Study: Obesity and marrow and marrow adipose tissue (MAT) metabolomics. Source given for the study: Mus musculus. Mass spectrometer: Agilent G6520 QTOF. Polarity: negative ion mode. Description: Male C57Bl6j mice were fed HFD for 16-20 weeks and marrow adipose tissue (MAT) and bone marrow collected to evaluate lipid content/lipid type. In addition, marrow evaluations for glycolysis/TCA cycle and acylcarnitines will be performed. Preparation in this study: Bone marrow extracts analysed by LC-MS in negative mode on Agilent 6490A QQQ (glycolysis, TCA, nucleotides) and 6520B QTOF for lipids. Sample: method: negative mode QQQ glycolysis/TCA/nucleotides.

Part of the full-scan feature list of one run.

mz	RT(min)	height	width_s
361.012	3.73	1.1e3	18
197.079	3.73	1.1e3	8
147.083	3.75	2.1e3	37
176.046	3.75	1.4e3	44
259.121	3.75	1.0e3	13
317.120	3.77	1.1e3	12
121.104	3.78	1.9e3	27
585.346	3.78	1.8e3	65
191.109	3.78	1.4e3	30
363.187	3.78	1.3e3	27
376.223	3.78	1.2e3	9
361.235	3.78	1.2e3	5
623.326	3.78	1.1e3	12
554.327	3.78	1.1e3	32
118.077	3.78	1.1e3	46
479.266	3.78	1.0e3	31
361.185	3.80	1.5e3	12
569.276	3.80	1.5e3	28
108.903	3.80	1.4e3	68
503.322	3.82	2.2e3	12
433.288	3.82	2.1e3	9
382.165	3.82	2.0e3	27
556.322	3.82	1.5e3	8
485.314	3.82	1.4e3	22
188.019	3.82	1.3e3	24
347.186	3.82	1.2e3	12
347.085	3.82	1.2e3	29
349.204	3.83	3.5e3	63
309.209	3.83	2.1e3	13
373.114	3.83	1.6e3	15
430.306	3.85	2.3e3	30
156.069	3.85	1.9e3	38
451.265	3.85	1.9e3	26
233.015	3.85	1.8e3	14
172.963	3.85	1.8e3	6
429.194	3.85	1.6e3	26
269.965	3.85	1.6e3	10
350.045	3.85	1.2e3	7
279.017	3.85	1.1e3	17
248.105	3.85	1.0e3	7
389.204	3.87	2.7e3	50
198.075	3.87	2.7e3	61
150.056	3.87	2.5e3	25
197.075	3.87	2.2e3	5
163.075	3.87	2.1e3	35
243.181	3.87	1.6e3	12
276.004	3.87	1.3e3	15
132.048	3.87	1.1e3	16
505.336	3.87	1.1e3	22
505.251	3.87	1.0e3	27
334.211	3.88	1.1e3	7
431.212	3.88	1.0e3	21
233.017	3.90	2.1e3	18
307.123	3.90	2.0e3	30
225.072	3.90	1.2e3	12
155.108	3.90	1.1e3	20
543.293	3.90	1.0e3	10
260.026	3.92	3.3e3	17
386.176	3.92	3.3e3	30
364.191	3.92	3.1e3	23
388.190	3.92	1.8e3	37
433.295	3.92	1.6e3	6
323.118	3.92	1.5e3	26
149.048	3.92	1.3e3	24
200.132	3.92	1.3e3	20
422.157	3.92	1.1e3	16
543.301	3.92	1.0e3	10
220.121	3.93	2.7e3	54
503.324	3.93	2.7e3	24
327.221	3.93	2.2e3	42
469.109	3.93	2.1e3	11
429.201	3.93	1.8e3	22
277.020	3.93	1.4e3	14
401.194	3.93	1.0e3	19
325.032	3.93	1.0e3	9
159.104	3.95	4.0e3	16
141.093	3.95	3.9e3	29
460.190	3.95	3.6e3	29
366.214	3.95	2.3e3	29
585.346	3.95	1.8e3	126
309.207	3.95	1.6e3	19
319.005	3.95	1.2e3	21
88.042	3.97	3.7e3	30
391.214	3.97	3.6e3	36
243.085	3.97	2.6e3	10
227.999	3.97	2.4e3	17
225.069	3.97	1.3e3	9
520.147	3.97	1.1e3	12
586.343	3.97	1.0e3	40
309.133	3.98	1.5e3	17
507.224	3.98	1.4e3	24
283.028	3.98	1.3e3	22
383.207	4.00	2.3e3	47
239.078	4.00	1.9e3	31
345.148	4.00	1.7e3	10
285.105	4.00	1.4e3	11
413.214	4.00	1.2e3	22
497.283	4.02	3.8e3	23
379.088	4.02	2.8e3	66
370.234	4.02	1.8e3	43
314.110	4.02	1.6e3	29
325.027	4.02	1.2e3	15
421.215	4.02	1.2e3	18
392.217	4.02	1.1e3	27
295.084	4.02	1.1e3	5
393.229	4.03	2.6e3	35
205.096	4.03	2.0e3	13
280.997	4.03	1.1e3	14
102.057	4.05	2.9e3	65
446.296	4.05	2.8e3	13
256.098	4.05	2.5e3	30
283.022	4.05	1.4e3	13
229.156	4.05	1.2e3	10
172.964	4.07	1.5e3	17
446.294	4.08	3.1e3	26
317.126	4.08	1.7e3	24
157.087	4.08	1.6e3	35
285.100	4.08	1.4e3	6
445.193	4.08	1.3e3	15
427.195	4.08	1.2e3	16
293.078	4.10	3.7e3	79
463.237	4.10	1.5e3	21
218.033	4.10	1.3e3	5
331.240	4.10	1.2e3	21
168.991	4.10	1.1e3	112
159.030	4.10	1.1e3	11
110.900	4.10	1.0e3	45
431.320	4.12	2.9e3	31
518.148	4.12	2.2e3	29
331.180	4.13	2.7e3	4
405.205	4.13	2.5e3	23
515.291	4.13	1.2e3	19
403.191	4.15	1.9e3	27
171.103	4.17	1.6e3	24
404.109	4.17	1.0e3	32
318.100	4.18	3.6e3	51
269.152	4.18	2.5e3	18
197.026	4.18	2.2e3	45
319.095	4.18	1.8e3	9
149.057	4.18	1.5e3	27
307.128	4.18	1.0e3	17
171.008	4.20	4.5e3	50
222.994	4.20	2.8e3	35
331.176	4.20	2.6e3	7
501.293	4.20	1.0e3	7
471.297	4.20	1.0e3	31
514.289	4.22	2.6e3	21
344.218	4.22	1.8e3	26
352.035	4.22	1.5e3	26
124.042	4.22	1.1e3	35
277.018	4.22	1.0e3	11
465.253	4.23	4.4e3	43
131.072	4.23	3.5e3	17
61.989	4.23	2.3e3	27
508.290	4.23	2.2e3	8
159.103	4.23	1.8e3	15
389.269	4.23	1.4e3	29
296.064	4.25	1.4e3	10
377.229	4.25	1.1e3	23
218.034	4.25	1.0e3	12
345.225	4.25	1.0e3	16
242.175	4.27	2.7e3	22
256.099	4.27	2.6e3	25
243.174	4.28	1.7e3	30
199.169	4.28	1.1e3	8
210.087	4.28	1.1e3	25
245.098	4.28	1.0e3	11
285.104	4.28	1.0e3	20
135.033	4.30	3.4e3	29
171.138	4.30	1.3e3	15
199.171	4.30	1.1e3	57
407.993	4.30	1.0e3	28
127.053	4.31	4.1e3	54
511.306	4.31	3.9e3	15
705.412	4.31	2.2e3	14
506.269	4.33	4.4e3	21
317.122	4.33	2.0e3	21
350.034	4.33	1.6e3	16
522.247	4.33	1.5e3	17
345.229	4.33	1.5e3	34
381.191	4.33	1.4e3	22
236.096	4.33	1.4e3	23
319.101	4.33	1.3e3	12
507.281	4.35	1.6e3	16
189.113	4.35	1.4e3	12
325.022	4.35	1.1e3	8
512.303	4.35	1.1e3	13
357.052	4.35	1.0e3	15
349.207	4.36	1.3e3	11
166.055	4.36	1.0e3	17
177.129	4.38	3.9e3	16
173.075	4.40	2.4e3	7
199.081	4.40	2.1e3	13
221.119	4.40	1.4e3	17
252.047	4.41	3.8e3	34
182.048	4.41	1.5e3	22
378.094	4.41	1.4e3	24
387.187	4.41	1.4e3	7
219.000	4.41	1.2e3	25
509.280	4.45	1.6e3	22
159.060	4.45	1.4e3	6
325.025	4.45	1.1e3	10
429.250	4.46	1.2e3	5
176.050	4.46	1.1e3	14
185.100	4.48	4.4e3	51
331.143	4.48	3.4e3	17
456.260	4.48	1.7e3	52
169.068	4.48	1.3e3	39
218.089	4.48	1.2e3	20
317.117	4.48	1.1e3	10
189.115	4.48	1.0e3	7
199.079	4.50	2.1e3	47
493.252	4.50	1.3e3	44
241.121	4.53	3.3e3	18
463.238	4.53	1.7e3	53
296.060	4.53	1.1e3	25
332.137	4.53	1.1e3	17
101.061	4.55	2.7e3	18
173.062	4.55	2.6e3	14
173.092	4.55	2.0e3	14
133.058	4.55	1.1e3	8
159.104	4.55	1.1e3	19
275.107	4.58	2.6e3	15
168.079	4.58	1.4e3	41
407.212	4.58	1.2e3	8
515.291	4.60	1.5e3	23
198.077	4.61	1.1e3	10
286.914	4.63	1.7e3	33
182.055	4.63	1.4e3	11
325.022	4.65	1.7e3	30
208.936	4.66	3.1e3	47
166.021	4.66	1.8e3	6
261.059	4.66	1.6e3	41
210.934	4.66	1.5e3	58
495.291	4.66	1.2e3	23
187.109	4.66	1.1e3	8
385.225	4.66	1.1e3	8
165.058	4.68	1.9e3	15
118.059	4.68	1.6e3	20
345.094	4.68	1.4e3	27
171.139	4.68	1.2e3	30
329.239	4.70	1.2e3	9
196.072	4.70	1.2e3	7
241.219	4.70	1.0e3	73
331.132	4.71	2.4e3	18
176.046	4.71	1.7e3	21
231.136	4.73	1.7e3	49
249.031	4.76	4.3e3	6
339.042	4.76	1.1e3	13
232.926	4.78	2.3e3	32
172.960	4.78	2.0e3	113
376.154	4.78	1.6e3	19
240.026	4.78	1.4e3	22
202.056	4.78	1.1e3	23
397.155	4.80	2.3e3	35
343.034	4.80	1.1e3	36
238.027	4.81	4.1e3	26
385.230	4.81	1.1e3	10
218.090	4.81	1.1e3	17
242.179	4.83	1.2e3	19
345.030	4.83	1.1e3	22
345.089	4.83	1.0e3	19
264.109	4.85	3.9e3	22
175.086	4.85	3.5e3	9
254.004	4.85	2.0e3	22
182.058	4.85	1.2e3	5
80.918	4.85	1.1e3	16
78.920	4.85	1.1e3	45
325.026	4.88	1.2e3	16
248.040	4.88	1.1e3	23
269.252	4.88	1.1e3	9
159.048	4.90	1.0e3	7
345.157	4.91	1.5e3	23
134.061	4.91	1.1e3	8
197.025	4.93	1.2e3	13
182.059	4.93	1.1e3	20
175.084	4.94	4.3e3	17
124.999	4.98	3.4e3	18
132.083	5.01	1.6e3	31
509.289	5.03	2.2e3	43
119.050	5.04	2.2e3	15
248.040	5.04	1.2e3	11
285.105	5.04	1.2e3	43
57.035	5.04	1.0e3	24
465.300	5.06	2.3e3	20
530.240	5.06	1.7e3	36
528.238	5.06	1.5e3	41
180.188	5.06	1.1e3	37
119.053	5.13	2.0e3	10
147.066	5.14	1.7e3	35
218.998	5.16	1.5e3	28
234.047	5.16	1.3e3	69
573.325	5.18	1.5e3	21
219.083	5.19	1.2e3	22
124.108	5.19	1.0e3	36
189.038	5.21	1.6e3	25
345.152	5.21	1.1e3	8
242.179	5.21	1.0e3	18
271.006	5.24	2.8e3	27
248.043	5.24	1.2e3	10
303.235	5.24	1.0e3	47
74.026	5.26	2.6e3	79
109.042	5.26	1.7e3	37
465.295	5.26	1.1e3	12
132.014	5.26	1.0e3	36
101.065	5.28	1.3e3	37
161.046	5.29	1.2e3	16
126.006	5.33	2.2e3	39
292.062	5.34	3.2e3	36
280.238	5.34	1.1e3	38
313.116	5.36	2.5e3	39
240.027	5.36	1.1e3	5
232.049	5.38	3.6e3	68
331.131	5.39	2.0e3	42
352.018	5.39	1.1e3	32
171.139	5.39	1.1e3	28
202.052	5.41	1.3e3	34
269.249	5.41	1.0e3	48
119.051	5.43	2.0e3	31
167.045	5.44	3.2e3	39
350.019	5.46	2.5e3	32
221.114	5.46	1.0e3	7
183.965	5.48	2.1e3	59
136.050	5.48	1.1e3	59
240.024	5.49	1.2e3	6
182.073	5.49	1.1e3	12
260.981	5.51	3.7e3	40
262.979	5.51	2.4e3	55
431.030	5.51	1.1e3	20
371.074	5.53	1.4e3	23
295.986	5.53	1.1e3	21
488.987	5.53	1.1e3	25
101.063	5.54	1.5e3	22
261.055	5.54	1.3e3	14
322.937	5.54	1.2e3	34
345.093	5.54	1.2e3	38
239.927	5.54	1.0e3	40
407.976	5.56	1.7e3	18
429.034	5.56	1.6e3	21
486.992	5.56	1.4e3	21
409.974	5.56	1.1e3	16
130.073	5.58	1.6e3	8
225.004	5.58	1.2e3	57
621.323	5.59	1.0e3	52
376.900	5.61	2.6e3	76
320.938	5.61	2.5e3	45
544.952	5.61	1.2e3	22
378.897	5.62	2.9e3	73
161.044	5.64	1.2e3	14
227.068	5.64	1.1e3	47
318.941	5.66	2.6e3	84
546.949	5.66	1.4e3	25
274.054	5.66	1.2e3	46
171.139	5.66	1.1e3	24
184.099	5.67	2.1e3	37
357.842	5.67	1.8e3	41
130.085	5.67	1.5e3	8
134.062	5.69	1.2e3	50
604.908	5.69	1.0e3	29
498.814	5.71	1.1e3	11
380.895	5.72	1.8e3	41
125.003	5.72	1.5e3	10
299.883	5.72	1.1e3	21
355.847	5.74	1.4e3	39
290.007	5.74	1.1e3	46
434.859	5.76	2.0e3	80
398.882	5.77	1.0e3	59
270.980	5.79	3.1e3	14
168.986	5.81	1.0e3	9
436.856	5.82	3.3e3	78
264.111	5.82	1.7e3	42
415.801	5.84	1.1e3	37
550.775	5.86	1.0e3	18
134.899	5.87	2.5e3	33
115.028	5.87	1.9e3	19
130.057	5.87	1.5e3	7
672.687	5.87	1.2e3	17
221.015	5.89	3.6e3	17
189.041	5.89	2.1e3	59
165.046	5.89	1.6e3	22
200.060	5.89	1.5e3	18
516.797	5.89	1.2e3	63
269.982	5.89	1.0e3	31
288.989	5.91	2.0e3	21
202.057	5.92	1.4e3	37
136.891	5.92	1.2e3	16
175.090	5.92	1.1e3	36
359.839	5.92	1.1e3	35
216.069	5.94	2.4e3	17
261.056	5.94	1.2e3	13
591.677	5.94	1.0e3	33
264.109	5.96	1.4e3	30
152.935	5.96	1.1e3	12
201.059	5.97	4.4e3	29
188.048	5.97	3.9e3	25
200.892	5.97	1.6e3	49
498.641	5.97	1.4e3	13
518.795	5.97	1.2e3	32
197.025	5.99	1.2e3	56
788.607	5.99	1.1e3	16
